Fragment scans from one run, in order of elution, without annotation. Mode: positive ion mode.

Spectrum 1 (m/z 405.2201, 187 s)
163.0744 (100), 165.0840 (11), 177.0919 (32), 195.0930 (13), 195.1117 (18), 199.1276 (24), 206.0806 (14), 208.1051 (47), 235.1027 (15), 238.1121 (19), 255.1292 (25), 267.1311 (94), 268.1400 (24), 283.1516 (17), 285.1453 (44), 286.1404 (22), 299.1607 (13), 301.0982 (12), 301.2650 (18), 313.1739 (36), 314.1608 (37), 325.1326 (17), 331.1836 (15), 333.1807 (16), 343.1883 (48), 344.1043 (17), 344.1873 (26), 361.1905 (37), 362.0027 (17), 362.1841 (8), 371.2043 (17), 373.1972 (17), 375.1961 (9), 380.9085 (11), 385.2608 (14), 403.1129 (20)

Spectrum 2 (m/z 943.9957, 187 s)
207.1006 (7), 226.1046 (5), 318.8845 (11), 333.8713 (11), 342.7427 (6), 343.1943 (12), 363.0160 (11), 389.8611 (7), 424.4226 (16), 438.1130 (17), 475.7629 (7), 483.1886 (15), 515.9708 (15), 528.0326 (7), 562.8066 (13), 606.9995 (16), 622.8144 (21), 657.6889 (9), 688.0219 (8), 744.9764 (9), 773.0009 (16), 780.4039 (17), 784.8426 (11), 825.9272 (2), 849.8945 (7), 884.4546 (9), 903.8843 (8), 932.9970 (10), 943.9908 (100)

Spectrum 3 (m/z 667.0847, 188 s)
124.0624 (12), 226.0388 (8), 272.9314 (9), 284.8890 (11), 290.0115 (8), 309.1606 (11), 352.0826 (4), 353.9517 (14), 354.8231 (14), 394.9758 (10), 414.9659 (13), 440.9846 (10), 464.8314 (6), 498.8725 (5), 516.8754 (8), 523.9390 (8), 554.8000 (8), 586.7029 (16), 604.1195 (10), 610.9420 (7), 616.7219 (13), 621.4633 (17), 621.9351 (12), 621.9782 (14), 622.0293 (100), 623.0457 (10), 623.1582 (7), 649.0475 (13)

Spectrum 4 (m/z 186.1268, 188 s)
75.0280 (43), 83.0896 (29), 117.9775 (24), 121.0520 (35), 127.0949 (47), 145.1023 (84), 145.9989 (32), 163.1143 (100), 163.9384 (18), 164.0813 (39), 164.1164 (26), 167.1069 (37), 181.1168 (6), 182.1284 (32)

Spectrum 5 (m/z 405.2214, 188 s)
105.0651 (16), 106.8811 (8), 146.1157 (16), 163.0743 (75), 165.0921 (28), 193.1175 (11), 195.0972 (31), 206.0784 (19), 207.1032 (22), 208.0813 (13), 214.9558 (14), 235.1130 (13), 242.9387 (15), 250.1026 (14), 250.2146 (7), 253.1345 (12), 267.1320 (100), 268.1301 (15), 279.1292 (11), 283.1515 (8), 284.1472 (8), 285.1372 (25), 285.1607 (12), 301.9979 (19), 311.1464 (12), 313.1752 (36), 314.1549 (10), 326.9749 (21), 327.8444 (19), 343.1855 (65), 361.2041 (16), 362.1039 (13), 362.2002 (12), 373.1977 (13), 375.8967 (14), 391.2104 (14)

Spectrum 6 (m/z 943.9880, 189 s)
191.0642 (12), 585.9445 (12), 596.7903 (8), 605.0419 (9), 653.8062 (14), 667.9308 (14), 673.0372 (6), 773.3627 (11), 822.9418 (10), 841.3077 (16), 850.6077 (8), 852.0035 (13), 943.9806 (100)

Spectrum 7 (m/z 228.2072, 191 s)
113.0954 (100), 123.1204 (54), 142.9628 (47), 156.1213 (35), 183.1499 (86), 193.9727 (89), 210.0005 (14)

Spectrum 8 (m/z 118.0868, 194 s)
118.0867 (100), 118.1213 (12), 118.2294 (3)

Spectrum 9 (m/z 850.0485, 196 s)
299.9248 (21), 333.0775 (13), 350.9723 (21), 372.8683 (17), 398.2447 (9), 413.1425 (15), 422.7440 (22), 430.9660 (14), 451.9455 (12), 455.7951 (11), 461.7132 (17), 491.1678 (26), 520.8171 (11), 523.9979 (14), 574.0057 (13), 579.6486 (17), 602.0301 (18), 603.6448 (14), 642.0706 (26), 671.6497 (16), 675.9850 (12), 709.2825 (5), 714.9663 (18), 724.6454 (7), 731.0864 (12), 759.2990 (16), 768.5933 (16), 774.8518 (7), 805.2485 (16), 808.0029 (100), 810.0157 (10), 817.4194 (15), 850.0381 (43)

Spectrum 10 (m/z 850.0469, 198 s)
234.8369 (9), 267.0113 (12), 292.9846 (15), 332.9898 (12), 355.9548 (8), 360.9297 (13), 448.3625 (3), 464.7547 (20), 495.9519 (8), 507.8311 (3), 521.9990 (9), 552.9274 (13), 603.7554 (8), 639.9951 (17), 656.0936 (5), 671.0609 (15), 675.9436 (10), 675.9803 (12), 676.9858 (12), 682.4668 (13), 717.0784 (21), 730.2679 (8), 754.9775 (18), 759.3293 (15), 765.1346 (19), 796.2375 (14), 807.6019 (7), 807.8278 (10), 808.0107 (100), 808.1010 (11), 810.0024 (8), 827.7751 (13), 835.4583 (16), 842.1303 (15), 847.8243 (24), 850.0372 (26)

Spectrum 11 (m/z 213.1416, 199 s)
125.9820 (8), 127.0305 (3), 131.9340 (10), 167.0133 (9), 170.1935 (12), 172.9524 (8), 191.0905 (14), 195.1301 (6), 213.1414 (100)

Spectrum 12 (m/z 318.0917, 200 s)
103.0530 (3), 184.9192 (4), 187.0222 (35), 216.0468 (37), 217.0499 (3), 218.0482 (14), 226.0524 (11), 227.0547 (9), 244.0647 (6), 245.0634 (7), 246.0560 (100), 258.0602 (36), 259.0575 (9), 267.2107 (8), 275.0819 (7), 294.1018 (2), 299.2383 (7)

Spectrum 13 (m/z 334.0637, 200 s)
162.0732 (5), 163.0724 (75), 164.0694 (11), 165.0794 (13), 165.0937 (17), 172.8864 (11), 195.1028 (22), 207.1081 (19), 214.1358 (10), 223.0625 (5), 225.1093 (100), 225.9839 (6), 226.1130 (9), 232.0486 (11), 239.1266 (17), 240.0107 (11), 271.1433 (10), 284.1295 (14), 287.0798 (5), 301.1612 (50), 302.1649 (8), 309.8865 (6), 313.2086 (14), 323.8353 (8), 325.9922 (9)

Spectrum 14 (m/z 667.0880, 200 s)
272.9193 (16), 285.0184 (12), 326.9614 (12), 407.9772 (12), 413.9885 (15), 455.9824 (15), 470.9321 (8), 474.7077 (14), 475.9863 (27), 477.3737 (5), 479.0109 (12), 538.0034 (8), 553.0098 (11), 622.0229 (100), 623.2529 (13)

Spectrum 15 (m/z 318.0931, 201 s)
107.0719 (17), 123.0791 (15), 131.9305 (21), 157.0845 (17), 171.0957 (18), 186.9608 (16), 190.0985 (24), 208.1017 (16), 216.0473 (100), 217.0490 (30), 218.7824 (8), 226.0458 (22), 244.0675 (13), 246.0570 (48), 247.0597 (11), 247.1341 (16), 256.0114 (12), 258.0569 (34), 264.0632 (16), 277.8912 (11), 278.0270 (15), 290.9320 (13), 300.8694 (16), 300.9992 (17), 308.1078 (24)

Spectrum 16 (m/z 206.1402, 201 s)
76.0708 (12), 173.0410 (10), 188.1248 (20), 189.1323 (4), 206.1364 (100)

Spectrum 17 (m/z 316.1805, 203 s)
121.1019 (10), 163.0718 (100), 177.0900 (15), 207.0922 (4), 209.1125 (5), 216.0481 (5), 239.1241 (85), 240.1263 (22)

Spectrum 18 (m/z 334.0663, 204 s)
151.0641 (44), 163.0692 (100), 164.0805 (62), 213.0290 (27), 225.1142 (72), 226.1145 (40), 239.1251 (45), 252.0129 (44), 273.8776 (47), 282.0486 (55), 298.2039 (50)

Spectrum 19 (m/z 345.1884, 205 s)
124.1212 (7), 163.0509 (6), 163.0744 (89), 164.0679 (8), 165.0217 (5), 177.0859 (100), 178.1045 (13), 182.1712 (5), 207.0974 (81), 208.1044 (19), 239.1219 (22), 246.0441 (10), 263.9938 (8), 269.1380 (34), 271.1374 (8), 283.1485 (23), 283.2057 (3), 309.1685 (3), 315.1548 (9), 321.9784 (6), 322.8691 (7), 338.8973 (6), 345.1920 (8)

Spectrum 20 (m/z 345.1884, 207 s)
163.0718 (49), 163.0974 (3), 164.0659 (9), 169.0738 (6), 177.0891 (51), 178.0872 (16), 207.0271 (9), 207.0985 (100), 207.7844 (3), 208.0971 (5), 209.1232 (5), 222.1228 (6), 223.0072 (8), 223.1249 (5), 228.8695 (4), 239.1212 (4), 240.1264 (3), 240.9274 (3), 247.0634 (6), 253.1240 (6), 269.1352 (42), 270.1431 (5), 270.1693 (5), 274.8429 (5), 283.1514 (12), 283.2008 (2), 283.2457 (7), 305.8479 (4), 343.2383 (7)

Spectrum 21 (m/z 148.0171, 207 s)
108.9026 (33), 128.9488 (16), 129.9887 (32), 130.0058 (100), 131.9970 (29)

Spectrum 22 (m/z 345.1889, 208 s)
99.0427 (16), 113.0598 (28), 163.0722 (100), 163.0957 (20), 177.0890 (44), 178.0930 (24), 192.8786 (17), 203.1264 (18), 207.0925 (59), 260.0540 (18), 261.0141 (20), 269.1379 (26), 280.8064 (20), 281.1797 (15), 282.9450 (18), 283.1443 (22), 301.0659 (14), 303.0093 (22), 315.1787 (20)

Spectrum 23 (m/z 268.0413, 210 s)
97.1014 (7), 109.1014 (11), 119.0464 (3), 156.1370 (6), 187.9868 (4), 209.1083 (5), 226.0541 (4), 251.0888 (5), 268.0409 (100)

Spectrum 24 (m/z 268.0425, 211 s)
188.9068 (8), 225.2465 (11), 268.0403 (100)

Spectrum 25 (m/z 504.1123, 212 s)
197.1121 (11), 228.1158 (12), 232.0278 (14), 239.0958 (7), 246.0558 (9), 256.1203 (12), 256.2658 (8), 259.0577 (100), 260.0688 (21), 268.1259 (12), 268.2084 (13), 301.0770 (8), 379.2221 (10), 405.1800 (11), 421.1950 (15), 428.8109 (6), 429.1324 (4), 431.1437 (5), 486.1194 (12)

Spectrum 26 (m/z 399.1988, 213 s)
117.9954 (9), 153.0556 (14), 175.0359 (9), 223.1488 (8), 246.0563 (13), 252.1032 (9), 265.1075 (5), 268.0404 (16), 332.9415 (11), 337.1596 (100), 338.1595 (14), 339.1080 (4), 339.1822 (8), 340.0102 (7), 355.9298 (6), 363.7877 (4), 376.9925 (12), 383.3455 (6)

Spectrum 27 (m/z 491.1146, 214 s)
167.0192 (33), 219.0040 (6), 234.0096 (22), 246.0605 (100), 253.1363 (10), 264.0738 (18), 384.1870 (21), 414.0985 (16), 421.9502 (13), 471.9047 (13), 473.1422 (13)

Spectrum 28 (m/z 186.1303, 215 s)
121.0991 (41), 127.0945 (46), 128.0997 (26), 129.0884 (40), 145.9257 (20), 163.1154 (45), 163.9389 (70), 167.1063 (37), 168.1002 (30), 181.1267 (19), 186.1307 (100)

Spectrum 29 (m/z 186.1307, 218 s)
107.0434 (14), 115.0555 (12), 126.9970 (11), 127.0942 (52), 129.0969 (7), 141.1663 (14), 144.9944 (8), 145.1059 (27), 163.1148 (82), 164.1189 (33), 164.1546 (3), 181.1221 (29), 186.1282 (100)

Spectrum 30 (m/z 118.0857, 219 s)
118.0857 (100), 118.1066 (12), 118.1204 (15)

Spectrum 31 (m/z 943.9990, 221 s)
243.0062 (20), 416.0128 (14), 511.9657 (22), 571.9895 (10), 573.8109 (21), 592.8323 (11), 597.1934 (10), 710.6926 (17), 711.3774 (5), 714.3883 (20), 721.8718 (10), 756.9645 (22), 761.8878 (17), 763.9714 (14), 771.8102 (4), 773.8828 (14), 802.9384 (9), 821.9675 (18), 824.8744 (14), 840.2554 (14), 843.5776 (8), 918.8343 (12), 943.9986 (100)

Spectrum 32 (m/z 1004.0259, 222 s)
221.0987 (14), 307.1805 (11), 380.8395 (8), 412.0515 (12), 413.2279 (11), 502.8084 (9), 550.9620 (5), 610.8651 (9), 650.7668 (6), 724.6087 (17), 784.7034 (9), 794.8541 (6), 867.6876 (7), 886.8361 (7), 889.2125 (10), 890.9820 (9), 928.3530 (14), 943.1608 (2), 943.9935 (100), 944.9971 (10), 945.9994 (11), 959.7510 (9), 960.8806 (3), 967.0152 (9)

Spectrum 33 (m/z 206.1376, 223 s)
76.0706 (14), 103.0592 (10), 103.0722 (13), 206.1358 (100)

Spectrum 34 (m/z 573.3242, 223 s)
105.0296 (5), 163.1308 (12), 165.0868 (14), 177.0121 (7), 177.0897 (57), 195.0986 (51), 207.0984 (82), 208.1056 (31), 214.9148 (5), 225.1046 (11), 227.1245 (22), 240.9991 (6), 283.1526 (100), 284.1171 (6), 284.1507 (21), 309.0793 (6), 315.1773 (82), 316.1776 (21), 316.2226 (6), 318.9363 (2), 325.0102 (4), 338.0986 (5), 347.2185 (7), 354.0946 (4), 400.0665 (7), 429.2040 (5), 430.1534 (4), 431.8984 (4), 433.9059 (6), 499.6864 (5), 510.2622 (3), 530.9865 (4), 541.3063 (16), 543.3007 (6)

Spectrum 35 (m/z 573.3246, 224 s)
165.0874 (8), 173.0035 (7), 177.0878 (57), 178.0870 (19), 195.0952 (8), 207.0979 (100), 208.1012 (11), 227.1215 (21), 228.1284 (11), 229.8549 (8), 239.1241 (12), 239.1450 (10), 269.1342 (6), 283.1526 (82), 284.1595 (15), 299.9232 (10), 301.1588 (20), 308.8800 (9), 315.1791 (76), 316.1838 (46), 316.3045 (13), 356.1463 (8), 368.9191 (10), 382.9758 (6), 390.2207 (9), 390.7982 (10), 428.3676 (5), 439.1018 (7), 477.0592 (12), 488.2792 (6), 494.9038 (13), 504.8553 (6), 510.0101 (12), 513.9882 (6), 541.2960 (20), 551.6930 (6)

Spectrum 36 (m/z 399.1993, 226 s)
194.0906 (28), 240.9391 (33), 255.1593 (23), 267.9945 (20), 276.9113 (17), 299.1536 (17), 321.8088 (24), 337.1575 (100), 340.9809 (42), 341.0100 (35), 370.4292 (5), 371.8565 (32), 380.3003 (38), 397.2057 (32)

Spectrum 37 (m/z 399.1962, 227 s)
98.9800 (10), 101.0536 (10), 210.0782 (13), 247.1457 (16), 283.0965 (10), 335.9594 (3), 337.1590 (100), 341.1689 (3), 342.9469 (8), 358.8816 (14), 397.1471 (14), 399.1952 (18)

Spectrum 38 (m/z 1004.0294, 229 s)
84.0732 (10), 226.0997 (7), 326.8693 (12), 501.0744 (4), 523.9552 (10), 528.5812 (6), 544.6863 (5), 572.5704 (11), 598.9717 (9), 634.0230 (6), 672.1292 (10), 699.5933 (5), 700.8326 (5), 714.6303 (10), 749.8386 (7), 760.9405 (11), 839.6645 (3), 845.9280 (8), 892.6611 (3), 893.8948 (4), 917.7130 (9), 925.4077 (4), 937.4729 (7), 943.9857 (100), 944.0915 (12), 944.9758 (36), 945.9931 (6), 985.3214 (22)

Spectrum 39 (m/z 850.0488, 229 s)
142.0731 (29), 168.0580 (40), 228.9067 (16), 230.1231 (30), 236.9585 (21), 307.1602 (35), 352.0457 (28), 352.8579 (6), 375.2703 (35), 395.9974 (20), 409.1842 (30), 442.9553 (25), 524.3002 (11), 534.9901 (21), 542.8193 (12), 622.7054 (23), 659.9847 (17), 672.0870 (24), 675.9685 (43), 701.2058 (14), 711.3649 (34), 737.6634 (21), 758.1532 (13), 807.9291 (19), 807.9901 (100), 808.0729 (55), 808.9291 (19), 809.0037 (40), 850.0518 (61)

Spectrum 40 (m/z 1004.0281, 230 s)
207.0526 (14), 254.0969 (11), 332.1799 (9), 338.1174 (10), 374.7251 (10), 392.8410 (7), 505.2258 (10), 523.6807 (8), 613.6681 (9), 677.7828 (9), 697.6009 (12), 702.8922 (10), 755.7747 (3), 773.8557 (15), 822.9648 (9), 851.8992 (8), 864.5701 (9), 891.9348 (11), 914.4050 (8), 916.9906 (6), 922.3745 (6), 943.9231 (11), 943.9980 (100), 944.9905 (13), 945.6729 (3), 967.9299 (10), 986.3560 (16)

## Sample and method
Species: Homo sapiens
Acquired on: maXis
Preparation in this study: Saliva extracted with methanol-water (4:1); reverse-phase C18 LC-MS/MS, positive electrospray ionisation, maXis QTOF; features processed with MZmine2 and GNPS.
Method: C18 reverse phase, ESI positive, maXis
Dentition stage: Primary
Material: saliva
Clinical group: healthy, caries free
Extract: methanol-water (4:1)
Dataset: Children Saliva
